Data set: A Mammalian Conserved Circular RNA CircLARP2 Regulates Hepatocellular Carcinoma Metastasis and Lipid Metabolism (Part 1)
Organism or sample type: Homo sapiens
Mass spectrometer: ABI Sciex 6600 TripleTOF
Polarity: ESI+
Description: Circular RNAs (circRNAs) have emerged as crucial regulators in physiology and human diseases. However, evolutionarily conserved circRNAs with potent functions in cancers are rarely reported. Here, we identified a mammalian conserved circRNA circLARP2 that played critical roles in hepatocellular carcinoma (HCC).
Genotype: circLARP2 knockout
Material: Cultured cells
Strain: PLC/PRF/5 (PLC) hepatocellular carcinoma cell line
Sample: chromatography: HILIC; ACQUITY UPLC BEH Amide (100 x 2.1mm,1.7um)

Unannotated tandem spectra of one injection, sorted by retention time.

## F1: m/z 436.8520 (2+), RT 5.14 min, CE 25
strong (>30%): 220.934 288.921 149.023 90.977
medium (5-30%): 167.034 150.026 232.908
weak (<5%): 203.335 131.071 795.014 141.616 113.132 150.574 85.553 88.018

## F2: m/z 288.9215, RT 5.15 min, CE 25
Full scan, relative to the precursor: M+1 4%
strong (>30%): 90.977 220.934
weak (<5%): 288.921 261.961

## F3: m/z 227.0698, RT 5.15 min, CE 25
strong (>30%): 90.977
medium (5-30%): 84.960 143.997 158.964 125.986 163.027
weak (<5%): 167.012 102.970 162.007 125.096 186.043 184.099 191.107 189.112 97.102 181.038 120.981 107.086

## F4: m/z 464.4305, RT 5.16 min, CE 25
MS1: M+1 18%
strong (>30%): 90.977 282.904 220.933 171.138
medium (5-30%): 381.798 334.916 233.871 183.862

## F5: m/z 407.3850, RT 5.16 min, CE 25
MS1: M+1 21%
strong (>30%): 407.385
weak (<5%): 90.977 149.023 351.324 361.325 220.934

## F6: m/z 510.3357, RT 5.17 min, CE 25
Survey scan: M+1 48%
strong (>30%): 510.336
weak (<5%): 90.977 288.922 220.933 294.879 306.894 226.951 216.024 260.890 158.963 145.148 137.855

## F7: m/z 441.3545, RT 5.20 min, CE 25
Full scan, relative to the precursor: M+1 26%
strong (>30%): 441.354
weak (<5%): 90.977 220.934

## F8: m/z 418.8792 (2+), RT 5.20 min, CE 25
strong (>30%): 350.892 282.905 90.977 220.934
medium (5-30%): 85.102 288.921 300.915 149.023 75.045 131.070 149.081 323.931
weak (<5%): 133.086 127.149 167.091 80.948 119.070 214.736

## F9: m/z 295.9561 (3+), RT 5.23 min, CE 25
strong (>30%): 90.977
medium (5-30%): 278.218
weak (<5%): 279.231 80.948 228.036 295.954 168.963 216.081 361.526 261.219 261.148 126.932 89.087 219.465 76.505

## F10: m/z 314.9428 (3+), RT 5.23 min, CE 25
strong (>30%): 268.911 250.900 203.127 259.190
medium (5-30%): 298.245 280.234 90.977 291.927 232.890 121.101 139.111 273.916 185.117 224.921 184.889 286.921 246.945 246.860

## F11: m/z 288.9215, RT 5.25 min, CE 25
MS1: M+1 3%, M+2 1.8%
strong (>30%): 90.977 220.934
weak (<5%): 288.921 261.960

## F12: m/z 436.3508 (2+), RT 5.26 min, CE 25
strong (>30%): 220.934 288.921 90.977 149.023
medium (5-30%): 75.044 167.034 131.070 419.373 158.965 80.948 215.554
weak (<5%): 232.908 288.958 167.091 149.081 436.356 144.659 195.122

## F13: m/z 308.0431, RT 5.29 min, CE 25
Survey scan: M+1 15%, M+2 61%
strong (>30%): 285.027 204.087 308.043
medium (5-30%): 90.977 284.019 202.071 170.100
weak (<5%): 176.967 267.016 252.048 270.004 275.063 154.892 219.002 195.986 258.893 220.906 158.963

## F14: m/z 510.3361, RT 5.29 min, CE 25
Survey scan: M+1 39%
strong (>30%): 510.336
weak (<5%): 90.977 220.934 294.877 306.894 288.921 226.951 272.107 158.964 80.948 414.841 283.175

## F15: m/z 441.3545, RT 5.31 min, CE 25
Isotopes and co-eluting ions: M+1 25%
strong (>30%): 441.354
weak (<5%): 90.977 220.934 288.921

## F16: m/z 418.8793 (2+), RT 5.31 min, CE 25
strong (>30%): 350.892 282.905 90.977 220.934
medium (5-30%): 300.915 288.921 149.023 85.102 363.199 75.044 323.931 153.054
weak (<5%): 391.918 362.194 342.964 131.070 149.080 127.147

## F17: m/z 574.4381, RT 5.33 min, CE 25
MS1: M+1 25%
strong (>30%): 102.128
medium (5-30%): 534.033 288.920
weak (<5%): 220.935 90.977 511.338 172.115 80.948 438.873 116.053 426.788 533.043 216.891 500.205 271.767 173.887 227.807

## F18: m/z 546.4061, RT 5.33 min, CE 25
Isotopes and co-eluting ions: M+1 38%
strong (>30%): 262.922 90.977
medium (5-30%): 481.816 214.090 330.910 214.070 410.850 82.945 80.948 413.909 301.852 528.517 162.024 194.935 365.889 235.782 127.021 118.026

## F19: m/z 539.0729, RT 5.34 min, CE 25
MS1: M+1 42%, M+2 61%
strong (>30%): 539.073 172.115 196.112
medium (5-30%): 286.035 91.055 116.053 390.042
weak (<5%): 90.977 309.051 220.934 211.959 288.921 335.994 463.128 298.990 80.948 276.045 262.922

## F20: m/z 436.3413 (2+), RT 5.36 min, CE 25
strong (>30%): 220.934 288.921 90.977 149.023
medium (5-30%): 282.904 167.033 350.891 107.967
weak (<5%): 80.948 117.720 751.671 590.243 105.096 112.849 194.160 129.178 220.911

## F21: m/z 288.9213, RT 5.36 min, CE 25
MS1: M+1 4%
strong (>30%): 90.977 220.934
weak (<5%): 288.921

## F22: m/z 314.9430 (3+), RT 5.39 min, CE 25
strong (>30%): 268.911 250.900 203.127 259.190
medium (5-30%): 298.246 273.915 90.977 280.235 139.111 232.891 246.945 164.920 291.927 121.101 214.312 264.871 184.888 185.117

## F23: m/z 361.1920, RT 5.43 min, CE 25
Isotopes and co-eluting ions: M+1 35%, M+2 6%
strong (>30%): 361.192 305.129
medium (5-30%): 249.067
weak (<5%): 90.977

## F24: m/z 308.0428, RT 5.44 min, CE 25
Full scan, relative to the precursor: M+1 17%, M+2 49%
strong (>30%): 285.027 90.977 204.087 308.043
medium (5-30%): 284.018 170.100 202.071
weak (<5%): 158.963 267.017 240.902 258.894 290.179 176.966 80.948 301.856 220.905 244.904 272.170

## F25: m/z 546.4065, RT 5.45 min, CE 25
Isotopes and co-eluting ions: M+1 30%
strong (>30%): 262.922 90.977
medium (5-30%): 481.820 410.846 213.901 194.935 350.893 324.893 330.846 262.947 375.340 81.915

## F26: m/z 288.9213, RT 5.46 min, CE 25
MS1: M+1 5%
strong (>30%): 90.977 220.934
weak (<5%): 288.921

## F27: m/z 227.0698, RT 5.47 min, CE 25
strong (>30%): 90.977
medium (5-30%): 84.960 143.997 158.964 125.986 163.027
weak (<5%): 167.013 102.971 125.096 162.007 191.106 189.112 186.043 184.099 145.017 107.086 209.116 95.086

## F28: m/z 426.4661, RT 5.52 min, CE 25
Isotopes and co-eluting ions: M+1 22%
strong (>30%): 426.466
weak (<5%): 90.977 220.934 288.921 80.948 385.175 232.927 301.809 95.085 346.354

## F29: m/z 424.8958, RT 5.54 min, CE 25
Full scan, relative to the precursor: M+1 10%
strong (>30%): 220.934 288.921 90.977
weak (<5%): 81.070 95.086 215.749 356.850 80.948 85.102 96.922 158.964 239.149 89.060 328.865 357.146 161.002 111.117 115.155

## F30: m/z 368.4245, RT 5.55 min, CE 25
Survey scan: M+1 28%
strong (>30%): 368.425
medium (5-30%): 90.977 220.934
weak (<5%): 344.975 164.921 327.080 232.908 258.894 325.873 80.948 294.876 263.911 153.954 168.803
